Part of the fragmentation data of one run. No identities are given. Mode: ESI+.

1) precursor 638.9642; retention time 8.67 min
115.0769:8 117.0904:33 175.1349:13 325.2030:100 326.2068:11 331.2157:9 337.1086:78 338.1158:23 365.1444:9 447.2950:14 505.3416:12 563.3848:8 621.4246:10 635.4402:9 637.3903:14 637.4377:10

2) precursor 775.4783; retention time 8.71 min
133.0870:4 184.0791:5 337.1090:7 773.4889:3 773.5439:4 775.4801:100

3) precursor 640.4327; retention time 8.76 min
115.0777:5 325.2027:70 326.2086:8 337.1081:54 338.1129:10 637.3986:13 640.4359:100

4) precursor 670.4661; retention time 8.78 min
117.0919:7 233.1724:2 313.2046:2 325.2028:3 337.1057:5 365.1405:7 667.3889:3 667.4473:2 667.5176:4 668.5165:3 670.4644:100

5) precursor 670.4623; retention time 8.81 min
117.0928:3 175.1340:3 233.1783:1 313.2043:1 325.2015:3 331.2148:1 365.1409:5 366.1371:1 389.2505:2 447.2986:2 505.3344:2 603.4102:1 621.4251:2 667.4352:2 667.5186:2 668.4663:1 668.5229:2 670.4652:100

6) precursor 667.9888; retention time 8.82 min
117.0931:39 157.1056:14 175.1366:42 233.1783:22 313.2027:22 325.2067:18 331.2191:11 337.1040:29 357.2661:12 365.1409:40 389.2530:30 447.3006:51 448.3005:15 505.3392:22 506.3384:12 563.3860:15 621.4278:27 665.4446:100 666.4404:39

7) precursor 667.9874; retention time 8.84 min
117.0923:96 175.1358:62 233.1776:44 291.2243:24 325.1985:26 331.2081:21 337.1064:51 357.2692:31 365.1406:74 366.1362:23 385.2660:21 389.2542:60 407.2099:26 447.2990:64 448.2972:27 505.3360:39 563.3816:36 564.3763:21 621.4230:57 665.4406:100 666.3825:22 666.4470:69

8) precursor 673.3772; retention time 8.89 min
337.1069:7 365.1414:6 407.2083:12 408.2114:4 617.3175:3 669.9565:12 670.3813:3 670.4639:100 670.9642:80 671.4693:36 673.3782:24

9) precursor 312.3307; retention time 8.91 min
88.0766:16 105.0349:30 106.0386:3 149.0615:100 150.0652:5 310.3170:5 312.3296:61

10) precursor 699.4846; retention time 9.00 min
117.0927:3 157.1050:1 175.1317:3 215.1443:2 233.1759:1 311.3000:3 313.2000:1 331.2145:2 337.1115:3 365.1296:2 389.2512:2 447.3034:2 505.3339:1 563.3878:2 621.4236:1 679.4691:1 699.4844:100

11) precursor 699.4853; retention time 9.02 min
99.0804:1 117.0917:4 175.1354:2 186.1243:1 233.1757:2 244.1673:1 311.2988:2 313.1982:1 331.2141:1 337.1116:2 371.2434:1 389.2594:2 390.2583:1 447.2964:3 487.3272:1 505.3403:2 545.3756:1 563.3808:3 621.4269:1 679.4671:2 680.4775:1 699.4860:100

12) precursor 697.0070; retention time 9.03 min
99.0817:35 115.0747:32 117.0921:100 157.1066:43 175.1355:64 186.1270:56 215.1474:22 233.1750:37 244.1707:21 313.2000:35 331.2125:61 337.1114:55 371.2418:37 389.2556:82 390.2596:28 429.2962:22 447.2910:73 505.3423:76 563.3850:73 621.4288:46 622.4265:39 679.4620:38

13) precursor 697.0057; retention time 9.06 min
99.0792:23 115.0761:26 117.0912:95 157.1051:30 157.1247:26 175.1360:52 186.1265:51 233.1780:28 255.1573:22 313.2022:38 331.2094:30 337.1099:36 389.2548:76 445.2885:24 447.2971:100 448.3011:23 505.3391:48 563.3798:59 621.4237:33 622.4286:31 679.4705:30 693.4645:28

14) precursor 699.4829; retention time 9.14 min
115.0762:8 117.0931:4 337.1032:6 389.2602:2 447.3016:4 505.3465:2 563.3810:2 621.4208:3 699.4827:100

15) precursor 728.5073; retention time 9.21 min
117.0921:1 157.1046:1 175.1350:3 186.1248:2 233.1752:1 313.1987:2 331.2063:1 337.1046:2 365.1318:1 389.2553:2 447.2947:3 505.3372:2 506.3402:1 563.3836:2 621.4273:1 622.4308:1 679.4724:2 724.9755:1 725.4774:2 725.9582:1 726.4487:1 728.5067:100

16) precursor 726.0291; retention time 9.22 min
115.0753:61 117.0922:87 157.1074:56 175.1332:93 186.1240:47 233.1757:66 313.2070:32 337.1061:66 371.2415:29 389.2570:59 390.2525:37 447.2940:78 505.3416:78 506.3374:30 563.3853:69 621.4219:72 679.4591:38 680.4676:29 723.3943:79 723.4921:30 724.4064:31 724.4812:100

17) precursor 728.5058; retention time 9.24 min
99.0816:2 117.0912:4 157.1039:2 157.1232:1 175.1352:3 186.1250:2 215.1481:1 233.1781:2 313.2010:1 331.2152:2 337.1079:2 389.2515:3 447.2979:3 448.2950:1 505.3397:4 563.3836:3 564.3807:1 621.4228:2 679.4625:1 680.4666:1 724.9872:1 728.5052:100

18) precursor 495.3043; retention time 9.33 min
336.8016:7 495.3037:100

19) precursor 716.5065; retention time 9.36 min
87.0429:7 99.0817:8 115.0759:33 117.0941:10 156.0964:11 175.1346:7 185.1180:8 311.1827:6 337.1064:20 365.1397:9 387.2395:9 389.2497:7 445.2876:12 447.2959:11 503.3252:8 561.3764:7 621.4155:9 713.3915:10 713.4799:93 713.9827:100 714.4869:54 714.9814:17

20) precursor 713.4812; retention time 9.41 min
87.0455:5 99.0792:3 115.0774:2 117.0915:3 200.1265:3 337.1051:9 338.1183:4 476.3112:3 505.3467:3 563.3878:3 690.4749:3 690.9842:3 691.4822:3 710.4261:3 713.4811:100

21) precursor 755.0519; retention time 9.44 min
99.0807:41 115.0754:40 117.0925:99 157.1087:44 175.1346:89 186.1263:44 215.1486:40 233.1768:65 331.2114:37 337.1095:51 387.2357:25 389.2534:66 445.2864:27 447.2955:100 505.3398:68 506.3360:36 563.3819:53 621.4224:69 679.4675:62 680.4679:35 737.5011:46 738.5117:23

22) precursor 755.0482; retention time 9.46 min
99.0819:37 115.0766:47 117.0917:88 157.1035:47 157.1209:51 175.1351:86 186.1253:76 215.1476:30 233.1765:51 313.2020:29 331.2123:29 337.1069:28 389.2577:84 447.2971:100 505.3357:100 506.3407:29 563.3799:66 621.4209:60 622.4235:31 679.4681:53 680.4713:36 737.5046:41

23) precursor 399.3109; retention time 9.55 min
115.9662:12 133.9762:6 399.3108:100

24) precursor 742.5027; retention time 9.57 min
87.0455:5 115.0764:2 117.0916:2 186.1233:3 337.1055:3 338.1111:3 365.1453:3 445.2798:2 447.3032:2 505.3416:3 533.3325:3 591.3780:2 621.4229:3 719.5020:3 737.4971:2 742.5019:100

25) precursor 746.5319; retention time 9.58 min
115.0785:7 117.0919:10 157.1234:4 175.1363:4 233.1797:7 337.1085:9 365.1371:7 387.2352:4 389.2567:7 445.2794:4 447.2865:4 720.0118:5 742.4996:14 742.8857:5 743.0051:100 743.5049:100 744.0128:27 744.5159:10

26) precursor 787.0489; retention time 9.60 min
99.0798:1 117.0916:3 157.1063:2 175.1350:3 184.0751:3 186.1255:3 233.1758:3 337.1049:4 389.2542:4 445.2392:1 447.2970:4 448.2992:2 505.3413:3 563.3812:4 564.3905:2 621.4218:2 622.4325:2 679.4614:3 680.4724:2 737.5077:3 785.5455:3 787.0488:100

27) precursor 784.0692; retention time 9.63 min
99.0800:26 115.0767:35 117.0912:100 157.1052:46 157.1221:33 175.1339:60 186.1266:43 233.1769:71 313.2011:27 331.2118:37 337.1080:45 389.2564:64 447.2961:87 448.2983:27 505.3376:74 563.3781:81 564.3879:27 621.4192:75 679.4635:41 680.4756:39 737.5031:47 738.5229:26

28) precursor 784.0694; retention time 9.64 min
99.0810:19 115.0753:24 117.0920:100 157.1038:36 157.1239:40 175.1344:66 186.1257:48 215.1459:19 233.1755:29 331.2131:33 337.1108:24 371.2448:18 389.2560:70 447.2965:79 505.3419:75 506.3407:32 563.3790:64 621.4222:59 679.4653:61 680.4606:26 737.5107:41 738.4998:18

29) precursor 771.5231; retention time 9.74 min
87.0401:4 99.0802:8 115.0747:10 117.0911:10 157.1209:4 175.1350:11 185.1185:4 229.1468:4 233.1761:6 291.2220:4 313.2047:4 331.2073:4 337.1073:9 387.2363:6 389.2563:10 445.2918:4 447.2914:5 505.3432:5 563.3716:4 621.4185:8 679.4600:8 771.5233:100

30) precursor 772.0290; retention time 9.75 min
87.0419:4 99.0779:3 115.0748:9 117.0917:10 157.1059:3 173.1193:4 175.1326:6 233.1770:4 331.2118:5 337.1069:11 338.1127:4 389.2587:4 447.2995:6 503.3170:7 505.3362:8 563.3887:4 621.4313:5 679.4651:5 737.4977:4 748.5262:4 770.5268:6 772.0250:100

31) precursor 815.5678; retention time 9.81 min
99.0823:1 117.0919:4 157.1061:4 157.1230:3 175.1344:3 186.1252:4 233.1763:2 331.2122:2 337.1078:3 389.2529:4 447.2968:3 505.3397:4 506.3365:1 563.3793:4 564.3821:1 621.4199:4 679.4731:3 680.4607:1 737.5104:2 738.5066:1 795.5506:2 815.5687:100

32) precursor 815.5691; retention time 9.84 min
115.0766:1 117.0910:3 157.1044:2 157.1213:1 175.1351:4 186.1276:3 215.1442:1 233.1754:2 331.2162:1 337.1098:2 389.2529:3 447.2945:4 505.3393:5 563.3816:5 564.3827:2 621.4246:4 622.4247:1 679.4639:4 737.5041:2 738.5093:1 795.5493:2 815.5688:100

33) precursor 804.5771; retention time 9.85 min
99.0804:26 115.0751:49 117.0917:100 157.1059:35 157.1227:32 175.1335:66 186.1255:39 233.1748:33 313.2020:20 331.2117:19 389.2531:57 390.2564:20 447.2961:70 505.3390:69 506.3441:23 563.3803:57 621.4225:60 679.4602:54 680.4725:18 737.5095:40 795.5472:23 802.8974:20

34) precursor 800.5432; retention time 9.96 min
81.0318:6 87.0461:9 99.0836:7 108.0880:5 115.0752:8 117.0930:14 157.1039:7 157.1250:5 175.1327:12 186.1263:9 233.1788:5 337.1149:6 389.2570:9 447.2927:15 496.3420:5 503.3200:6 505.3385:15 621.4310:10 679.4675:15 737.5045:10 795.5517:8 800.5432:100

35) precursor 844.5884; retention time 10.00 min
87.0424:3 117.0912:7 157.1217:2 175.1333:5 186.1263:5 215.1431:2 233.1792:2 244.1682:3 313.2019:4 331.2111:2 337.1051:7 389.2526:4 447.2944:6 505.3364:4 506.3427:3 563.3806:6 621.4221:3 679.4571:4 680.4619:2 737.5143:4 795.5440:4 844.5878:100

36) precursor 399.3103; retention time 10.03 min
115.9652:14 116.9707:6 117.9590:5 399.3110:100

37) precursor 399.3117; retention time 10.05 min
115.9634:10 116.9730:7 117.9614:4 133.9769:4 135.9712:5 397.2953:5 399.3104:100

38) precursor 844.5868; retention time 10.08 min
115.0760:2 117.0909:4 157.1039:1 157.1227:3 175.1334:4 186.1248:2 215.1454:2 233.1787:2 313.2008:2 337.1096:2 389.2536:4 447.2975:5 505.3375:4 506.3444:2 563.3765:4 564.3867:2 621.4204:5 679.4661:5 680.4708:2 737.5067:5 795.5496:3 844.5884:100

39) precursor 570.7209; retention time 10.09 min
174.0733:10 203.0947:5 204.0933:4 209.0346:4 232.1198:5 233.1131:5 249.0445:3 249.0640:5 261.1333:5 313.2042:3 337.1091:12 389.2526:3 423.1888:3 447.2949:7 505.3428:5 563.3915:3 568.7043:4 570.7222:100

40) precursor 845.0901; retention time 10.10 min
115.0755:3 117.0924:3 157.1200:3 175.1324:3 186.1218:2 215.1484:2 233.1768:2 337.1076:2 389.2540:5 447.2970:5 505.3382:5 506.3484:2 563.3779:4 564.3812:2 621.4208:4 622.4205:2 679.4640:5 737.5044:5 795.5464:3 796.5604:2 843.5787:9 845.0888:100

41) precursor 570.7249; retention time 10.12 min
174.0723:6 175.0727:6 203.0947:4 209.0312:5 232.1167:8 233.1169:3 249.0649:5 337.1057:9 365.1411:5 380.2497:3 389.2513:4 409.2697:5 427.9965:5 447.2922:3 505.3419:4 525.3510:3 563.3851:4 570.7227:100

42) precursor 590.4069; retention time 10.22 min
99.0800:4 155.0794:5 174.0721:5 203.0923:4 249.0632:3 337.1006:5 365.1528:4 389.2543:5 438.2852:5 447.3004:7 503.3192:5 525.3550:6 563.3735:5 564.3911:5 590.4058:100

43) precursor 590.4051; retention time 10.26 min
115.0737:2 174.0748:3 175.0710:2 203.0940:5 232.1161:4 233.1132:2 249.0598:4 251.0610:3 261.1360:2 307.1101:2 319.1875:2 337.1051:4 365.1451:2 389.2566:3 409.2760:2 447.2957:5 467.3165:3 496.3368:3 505.3376:8 563.3811:6 587.5635:2 590.4040:100

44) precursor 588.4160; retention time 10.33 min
117.0921:43 155.0819:57 174.0741:100 175.0698:34 175.1367:21 203.0932:70 232.1157:33 249.0670:41 261.1368:25 380.2492:30 389.2480:25 390.2582:24 438.2958:27 445.2799:23 447.3032:38 467.3172:27 505.3401:35 539.2699:20 558.0207:89 563.3745:35 564.3802:25 586.0490:46

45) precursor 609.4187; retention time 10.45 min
117.0911:5 174.0729:7 175.1338:2 233.1739:3 290.1538:2 313.2008:2 337.1050:2 351.2287:3 371.2482:2 380.2509:2 380.7468:3 389.2538:6 409.2729:2 409.7757:4 429.2841:2 438.2946:3 447.2944:9 505.3341:9 506.3416:2 563.3741:5 583.9100:2 609.4170:100

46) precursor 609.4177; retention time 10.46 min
117.0924:4 174.0743:5 203.0945:5 232.1165:4 247.0466:2 249.0623:2 261.1375:3 313.1978:2 331.2116:3 380.2492:5 389.2517:6 409.2686:3 438.2923:3 447.2966:10 448.2974:2 481.2334:3 496.3334:2 505.3407:5 506.3439:2 563.3767:5 597.3196:3 609.4169:100

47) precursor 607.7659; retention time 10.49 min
117.0917:66 155.0781:33 174.0749:44 175.1341:69 203.0945:61 232.1156:45 247.0496:23 261.1362:39 313.2009:35 371.2445:27 380.2491:31 389.2539:71 409.2663:36 429.2889:23 438.2909:100 438.7975:23 447.2947:97 448.3043:24 496.8389:23 505.3368:82 506.3525:28 563.3818:46

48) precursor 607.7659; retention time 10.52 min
117.0902:57 157.1058:28 174.0730:50 175.1321:35 186.1246:36 203.0939:45 215.1436:31 249.0649:32 313.2033:34 371.2417:40 389.2534:78 409.2667:52 409.7727:36 429.2854:29 438.2943:47 438.7921:28 447.2939:100 467.3159:42 467.8137:38 496.3275:31 505.3371:72 563.3738:61

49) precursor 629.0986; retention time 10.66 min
117.0904:4 174.0726:3 175.1340:4 307.1035:4 313.1991:4 331.2090:3 351.2286:3 380.2558:5 389.2513:5 409.2608:4 438.2909:7 438.7910:3 447.2961:8 467.3091:4 503.3178:4 505.3380:6 525.3570:4 563.3803:6 583.3915:5 621.4261:6 622.4279:4 629.1003:100

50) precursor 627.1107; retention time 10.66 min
117.0920:6 174.0741:5 232.1134:4 331.2111:4 371.2414:4 380.2504:4 389.2505:8 409.2699:5 438.2921:5 447.2942:11 467.3070:7 505.3372:11 506.3376:4 525.3494:6 542.0134:6 560.0253:5 563.3771:7 621.4196:7 623.0344:13 623.9415:4 624.0353:100 625.0402:11

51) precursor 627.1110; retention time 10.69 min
117.0913:6 186.1245:4 232.1153:5 261.1375:4 313.2020:7 331.2138:5 380.2526:8 380.7531:5 389.2566:16 409.2700:9 438.2922:7 447.2932:15 467.3067:5 479.9991:5 496.3374:6 505.3341:9 542.0141:11 563.3764:9 621.4249:14 623.0430:6 624.0358:100 625.0375:10

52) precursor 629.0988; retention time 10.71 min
117.0908:5 157.1052:3 174.0739:3 232.1134:2 249.0606:2 261.1360:3 313.2018:2 331.2116:3 371.2433:2 380.2472:3 389.2527:7 409.2702:5 438.2889:5 438.7962:3 447.2939:7 467.3163:4 467.8106:3 496.3366:3 505.3334:8 563.3778:6 621.4193:6 629.0987:100

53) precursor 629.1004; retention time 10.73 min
117.0908:5 174.0727:4 175.1343:3 186.1254:3 203.0934:3 249.0658:3 313.2004:2 331.2096:3 371.2409:2 380.2484:4 389.2508:8 409.2674:3 409.7687:3 438.2900:3 447.2961:8 467.3098:4 505.3367:7 525.3558:2 563.3766:7 621.4156:8 622.4253:3 629.0988:100

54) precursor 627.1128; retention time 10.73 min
117.0908:19 174.0724:13 175.1328:9 186.1260:9 203.0953:11 261.1372:10 313.2013:12 371.2423:9 380.2496:12 389.2526:20 409.2736:16 438.2908:15 447.2953:27 467.3096:14 496.3370:10 505.3383:20 542.0120:10 563.3777:18 621.4210:23 623.0320:10 624.0366:100 625.0344:15

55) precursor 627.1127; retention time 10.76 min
117.0910:15 175.1335:11 186.1247:12 203.0937:12 232.1152:12 313.2004:10 351.2262:9 371.2424:9 380.2483:18 389.2549:21 409.2715:15 409.7715:11 438.2891:20 447.2939:32 467.3102:14 496.3347:16 505.3393:21 563.3768:17 621.4249:21 622.4241:9 624.0368:100 625.0390:14

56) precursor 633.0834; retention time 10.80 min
174.0732:23 175.0702:8 203.0985:16 209.0338:13 232.1140:23 233.1114:10 247.0475:9 249.0649:19 307.1057:17 365.1484:13 423.1875:19 447.2971:10 481.2362:14 505.3391:13 539.2736:9 563.3838:13 597.3224:11 621.4177:12 629.1006:11 629.4346:88 629.7689:100 630.1066:50

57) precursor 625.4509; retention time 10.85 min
393.9731:2 455.9892:2 475.9949:2 477.9918:4 540.0083:11 541.0110:2 558.0186:4 622.0320:100 623.0349:23

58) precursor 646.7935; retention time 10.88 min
117.0903:9 175.0690:10 175.1320:22 203.0926:11 232.1153:12 313.2013:13 337.1067:100 380.2491:15 387.2415:10 389.2518:18 409.2673:14 438.2916:17 438.7901:12 447.2935:13 448.3013:10 467.3116:16 496.3331:15 505.3343:33 563.3781:22 564.3834:14 621.4171:27 622.4310:10

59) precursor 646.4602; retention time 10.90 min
117.0914:37 157.1037:18 157.1250:27 174.0724:26 175.1344:31 186.1264:34 203.0928:18 313.2009:19 337.1075:100 380.2503:35 389.2519:40 409.2673:46 438.2900:30 438.7909:23 447.2951:70 467.3087:42 467.8185:32 496.3287:23 505.3376:42 525.3544:23 563.3761:47 621.4229:29

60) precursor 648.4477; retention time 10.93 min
117.0910:5 175.1360:4 186.1254:3 232.1154:3 331.2116:3 337.1050:33 338.1088:4 371.2408:3 380.2480:6 380.7506:3 389.2534:8 409.2693:5 438.2902:6 445.2835:3 447.2957:9 448.2975:3 467.3144:6 496.3328:5 505.3388:6 563.3810:9 621.4182:7 648.4461:100

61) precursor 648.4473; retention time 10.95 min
117.0915:6 175.1339:3 232.1158:3 233.1767:3 313.1972:3 331.2121:4 337.1054:22 338.1101:4 371.2410:3 380.2488:6 389.2529:8 409.2659:5 438.2917:6 447.2973:11 467.3112:5 496.3329:5 505.3364:6 525.3506:3 563.3788:5 621.4188:7 622.4235:3 648.4459:100

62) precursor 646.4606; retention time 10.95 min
117.0913:69 175.1333:53 186.1242:38 233.1765:45 313.1992:49 337.1055:90 351.2283:32 371.2438:37 380.2498:76 389.2534:99 409.2664:65 409.7734:34 438.2911:66 438.7916:48 447.2945:100 467.3086:54 467.8131:36 496.3326:49 505.3358:88 563.3789:56 621.4202:73 622.4239:32

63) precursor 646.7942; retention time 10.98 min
117.0913:64 157.1030:27 175.1338:42 186.1242:33 203.0927:27 233.1745:26 313.2021:36 331.2124:26 337.1065:91 380.2461:54 389.2548:55 409.2695:58 409.7733:26 438.2913:53 438.7933:35 447.2938:100 467.3130:59 496.3344:43 505.3382:69 563.3766:59 621.4191:74 622.4297:26

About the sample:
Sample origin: Homo sapiens
Instrument: maXis
Preparation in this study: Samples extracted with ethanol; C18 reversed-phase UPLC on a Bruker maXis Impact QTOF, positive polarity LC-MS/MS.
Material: oral cavity swab
Clinical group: healthy late preterm infant
Method: C18 RP-UPLC maXis Impact positive mode
Accession: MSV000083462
